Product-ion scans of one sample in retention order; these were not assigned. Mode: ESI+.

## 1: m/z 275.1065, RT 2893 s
mz:56.9531 int:26; mz:70.9980 int:14; mz:81.0611 int:17; mz:105.0130 int:100; mz:107.0451 int:16; mz:108.9921 int:23; mz:123.1140 int:30; mz:173.0250 int:13; mz:197.0690 int:34; mz:257.1371 int:36

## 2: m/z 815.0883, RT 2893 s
mz:184.1350 int:100; mz:413.5070 int:10; mz:427.2910 int:9; mz:467.8350 int:9; mz:482.6840 int:9; mz:483.7900 int:10; mz:509.9470 int:11; mz:537.1620 int:10; mz:551.9410 int:40; mz:619.1561 int:11

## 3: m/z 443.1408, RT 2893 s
mz:56.9781 int:6; mz:71.0650 int:12; mz:121.0550 int:6; mz:139.0771 int:13; mz:185.1281 int:26; mz:203.1380 int:100

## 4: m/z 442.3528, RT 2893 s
mz:58.9080 int:16; mz:88.1200 int:100; mz:99.0810 int:40; mz:117.0090 int:6; mz:158.9640 int:6; mz:353.1310 int:25; mz:356.6590 int:7; mz:357.1420 int:5; mz:372.4060 int:9; mz:425.1620 int:5

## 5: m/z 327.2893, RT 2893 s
mz:56.9730 int:24; mz:66.9360 int:8; mz:71.0171 int:11; mz:95.0050 int:15; mz:98.9670 int:100; mz:152.9710 int:13; mz:174.9151 int:16; mz:229.0771 int:8; mz:233.1620 int:34; mz:250.9650 int:10

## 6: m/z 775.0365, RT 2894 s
mz:314.2120 int:32; mz:315.2670 int:86; mz:425.7340 int:37; mz:467.8580 int:62; mz:509.9001 int:100; mz:513.8301 int:44; mz:541.8881 int:44; mz:577.8840 int:43; mz:605.0100 int:43; mz:714.9360 int:58

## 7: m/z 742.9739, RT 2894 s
mz:184.0131 int:20; mz:411.8040 int:33; mz:426.6700 int:23; mz:453.8180 int:56; mz:495.8230 int:50; mz:509.7791 int:30; mz:510.8360 int:72; mz:524.9320 int:22; mz:537.8970 int:100; mz:619.8651 int:53

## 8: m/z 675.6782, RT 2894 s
mz:184.1500 int:35; mz:355.6990 int:26; mz:369.4240 int:75; mz:383.9481 int:35; mz:425.7801 int:75; mz:467.8760 int:69; mz:509.9110 int:73; mz:525.0441 int:49; mz:551.9821 int:100; mz:583.9660 int:25

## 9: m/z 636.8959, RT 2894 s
mz:357.8240 int:75; mz:400.8360 int:52; mz:470.7990 int:62; mz:471.7820 int:86; mz:485.9260 int:49; mz:499.7920 int:49; mz:500.9040 int:50; mz:513.8760 int:100; mz:539.8430 int:64; mz:556.0001 int:59

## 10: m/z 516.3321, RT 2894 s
mz:85.1190 int:5; mz:89.1060 int:13; mz:102.1401 int:100; mz:119.0620 int:17; mz:121.0131 int:5; mz:327.2360 int:11; mz:355.2620 int:15

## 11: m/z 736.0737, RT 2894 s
mz:383.9481 int:90; mz:467.8720 int:73; mz:484.7591 int:37; mz:511.8550 int:40; mz:525.0280 int:72; mz:537.1921 int:40; mz:551.8330 int:100; mz:618.7180 int:48; mz:621.4220 int:37; mz:657.8611 int:91

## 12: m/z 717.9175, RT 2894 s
mz:184.0890 int:100; mz:357.7881 int:52; mz:385.8930 int:42; mz:428.9091 int:38; mz:429.6790 int:47; mz:443.7891 int:45; mz:471.7271 int:54; mz:522.9190 int:38; mz:524.8560 int:73; mz:608.9740 int:37

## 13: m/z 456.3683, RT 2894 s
mz:56.9900 int:6; mz:71.0660 int:4; mz:74.0130 int:25; mz:102.0860 int:100; mz:186.9930 int:5; mz:231.2410 int:5; mz:243.0700 int:3; mz:284.7210 int:4; mz:356.8730 int:4; mz:386.6700 int:4

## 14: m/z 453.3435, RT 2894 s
mz:80.9500 int:8; mz:88.0550 int:8; mz:209.2121 int:28; mz:210.0021 int:36; mz:226.0840 int:12; mz:335.9600 int:11; mz:336.3470 int:18; mz:369.2160 int:8; mz:435.3380 int:100; mz:436.0630 int:10

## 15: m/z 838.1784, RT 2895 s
mz:102.1040 int:100; mz:184.0650 int:71; mz:467.6871 int:21; mz:468.7600 int:29; mz:552.9290 int:44; mz:553.2410 int:28; mz:553.7040 int:34; mz:584.7631 int:22; mz:660.7180 int:20; mz:779.6541 int:28

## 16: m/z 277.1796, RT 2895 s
mz:56.9051 int:100; mz:90.9100 int:24; mz:121.9841 int:26; mz:137.1080 int:25; mz:162.0801 int:52; mz:163.8741 int:24; mz:190.1551 int:23; mz:204.2220 int:25; mz:222.0500 int:95; mz:261.0150 int:21

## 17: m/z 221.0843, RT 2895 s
mz:57.0500 int:5; mz:72.9481 int:22; mz:75.0180 int:7; mz:91.0940 int:19; mz:93.0710 int:12; mz:94.9811 int:4; mz:107.0490 int:5; mz:148.9711 int:100; mz:177.0990 int:6; mz:209.0240 int:10

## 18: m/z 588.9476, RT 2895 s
mz:356.8510 int:38; mz:357.6801 int:100; mz:371.9620 int:14; mz:381.9030 int:16; mz:398.9310 int:28; mz:400.0240 int:38; mz:414.7220 int:27; mz:440.7680 int:12; mz:441.8531 int:51; mz:456.8221 int:28

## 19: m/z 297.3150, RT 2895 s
mz:54.9981 int:30; mz:57.0041 int:34; mz:69.0070 int:18; mz:72.9881 int:18; mz:81.0101 int:18; mz:91.0200 int:26; mz:225.0031 int:37; mz:227.0000 int:100; mz:229.0950 int:17; mz:283.0000 int:17

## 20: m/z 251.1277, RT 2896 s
mz:57.0550 int:7; mz:58.9380 int:100; mz:95.0141 int:11; mz:98.9020 int:27; mz:120.0800 int:11; mz:148.9371 int:24; mz:153.1051 int:9; mz:176.9520 int:5; mz:232.9050 int:8; mz:233.2560 int:6

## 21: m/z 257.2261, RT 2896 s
mz:54.9250 int:35; mz:56.9871 int:100; mz:71.0090 int:41; mz:81.0710 int:31; mz:89.0511 int:24; mz:95.0790 int:36; mz:113.0811 int:27; mz:142.0600 int:40; mz:146.9941 int:30; mz:182.9760 int:38

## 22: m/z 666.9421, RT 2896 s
mz:135.1260 int:8; mz:147.1331 int:10; mz:148.9781 int:6; mz:161.1370 int:10; mz:259.1630 int:7; mz:369.3980 int:100; mz:500.9180 int:5; mz:515.8431 int:7; mz:542.8441 int:6; mz:624.9410 int:8

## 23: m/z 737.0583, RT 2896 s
mz:88.1240 int:48; mz:102.1261 int:94; mz:427.0110 int:45; mz:441.7720 int:29; mz:468.8010 int:57; mz:510.9380 int:67; mz:525.9080 int:49; mz:552.9680 int:100; mz:619.9991 int:31; mz:659.1760 int:30

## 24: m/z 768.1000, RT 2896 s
mz:184.1201 int:100; mz:426.6690 int:34; mz:484.2490 int:29; mz:511.2451 int:36; mz:525.7061 int:36; mz:552.9050 int:49; mz:553.2501 int:28; mz:567.5050 int:27; mz:584.9570 int:27; mz:690.9651 int:35

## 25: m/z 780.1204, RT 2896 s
mz:146.8660 int:18; mz:184.0431 int:85; mz:398.7620 int:18; mz:466.9110 int:29; mz:508.9400 int:34; mz:523.8640 int:33; mz:550.9771 int:100; mz:583.0670 int:77; mz:597.5781 int:95; mz:721.6170 int:24

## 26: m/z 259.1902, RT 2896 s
mz:56.9510 int:49; mz:71.0000 int:61; mz:82.9930 int:45; mz:101.0550 int:100; mz:110.9680 int:60; mz:123.0160 int:65; mz:128.9980 int:89; mz:146.9850 int:52; mz:160.9710 int:47; mz:175.1071 int:57

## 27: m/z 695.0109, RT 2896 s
mz:149.0140 int:33; mz:166.9770 int:29; mz:221.1150 int:70; mz:225.0670 int:58; mz:239.0300 int:100; mz:295.1280 int:64; mz:299.0660 int:54; mz:369.1440 int:59; mz:513.8630 int:17; mz:556.1660 int:20

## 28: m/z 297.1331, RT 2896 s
mz:54.9230 int:31; mz:56.9800 int:21; mz:69.0270 int:14; mz:72.9800 int:26; mz:80.9850 int:16; mz:90.9630 int:19; mz:225.0520 int:28; mz:227.0141 int:100; mz:229.0810 int:16; mz:283.0310 int:17

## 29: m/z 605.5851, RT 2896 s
mz:70.9721 int:21; mz:80.9160 int:18; mz:83.0660 int:18; mz:85.1011 int:24; mz:95.0560 int:44; mz:265.2621 int:20; mz:299.2130 int:83; mz:346.3850 int:96; mz:564.0101 int:28; mz:570.6130 int:100

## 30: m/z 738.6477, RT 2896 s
mz:102.1380 int:15; mz:124.8961 int:5; mz:184.1270 int:100; mz:184.9670 int:13; mz:450.7891 int:5; mz:492.7950 int:4; mz:555.5771 int:6; mz:556.4711 int:10; mz:616.9510 int:8; mz:721.7780 int:5

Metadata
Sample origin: Homo sapiens
Instrument: Orbitrap Eclipse
Preparation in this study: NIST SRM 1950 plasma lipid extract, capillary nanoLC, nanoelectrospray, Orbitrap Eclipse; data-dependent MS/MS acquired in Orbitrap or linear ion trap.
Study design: Lipidomics of NIST SRM 1950 reference plasma was used to test a capillary LC/nanoelectrospray method on an Orbitrap Tribrid instrument. MS/MS acquisition in the Orbitrap analyzer was compared with acquisition in the quadrupole linear ion trap (QLT), each in triplicate.
Method: MS/MS in quadrupole linear ion trap
Material: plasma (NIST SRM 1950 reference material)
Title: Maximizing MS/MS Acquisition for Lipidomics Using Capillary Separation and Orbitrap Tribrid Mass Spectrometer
